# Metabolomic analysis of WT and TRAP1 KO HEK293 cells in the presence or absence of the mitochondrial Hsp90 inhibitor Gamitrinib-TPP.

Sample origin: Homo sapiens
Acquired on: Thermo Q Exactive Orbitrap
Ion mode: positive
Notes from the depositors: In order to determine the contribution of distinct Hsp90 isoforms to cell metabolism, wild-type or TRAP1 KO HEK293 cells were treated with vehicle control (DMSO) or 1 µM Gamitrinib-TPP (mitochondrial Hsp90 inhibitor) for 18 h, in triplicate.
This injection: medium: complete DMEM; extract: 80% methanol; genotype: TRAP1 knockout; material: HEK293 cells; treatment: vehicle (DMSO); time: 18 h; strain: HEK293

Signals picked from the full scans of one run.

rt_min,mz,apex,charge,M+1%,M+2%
9.08,76.076,2.0e4,-,-,-
9.08,84.057,1.9e4,-,-,-
9.08,235.080,1.9e4,-,-,-
9.10,263.061,7.6e4,-,-,-
9.10,302.121,7.0e4,-,-,-
9.10,233.051,6.9e4,-,-,-
9.10,199.180,4.6e4,-,-,-
9.10,249.983,4.2e4,-,-,-
9.10,277.002,4.2e4,-,-,-
9.10,223.008,3.8e4,-,-,-
9.10,110.060,3.0e4,-,-,-
9.10,148.047,2.7e4,-,-,-
9.10,131.118,2.7e4,-,-,-
9.10,366.071,2.6e4,-,-,-
9.10,185.059,2.1e4,-,-,-
9.12,140.002,1.7e5,-,-,-
9.12,203.052,7.9e4,-,-,-
9.12,182.089,7.1e4,-,-,-
9.12,146.123,5.9e4,-,-,-
9.12,79.990,5.4e4,-,-,-
9.12,119.049,4.6e4,-,-,-
9.12,106.972,4.2e4,-,-,-
9.12,200.068,4.1e4,-,-,-
9.12,394.010,3.3e4,-,-,-
9.12,367.081,3.0e4,-,-,-
9.12,482.094,2.9e4,-,-,-
9.12,227.064,2.9e4,-,-,-
9.12,324.103,2.4e4,-,-,-
9.12,168.138,2.1e4,-,-,-
9.14,395.080,8.5e4,-,-,-
9.14,182.072,7.2e4,-,-,-
9.14,280.049,6.0e4,-,-,-
9.14,361.059,5.7e4,-,-,-
9.14,183.078,5.0e4,-,-,-
9.14,176.139,4.9e4,-,-,-
9.14,164.070,4.1e4,-,-,-
9.14,361.042,2.8e4,-,-,-
9.14,98.975,2.7e4,-,-,-
9.14,124.047,2.6e4,-,-,-
9.14,391.985,2.5e4,-,-,-
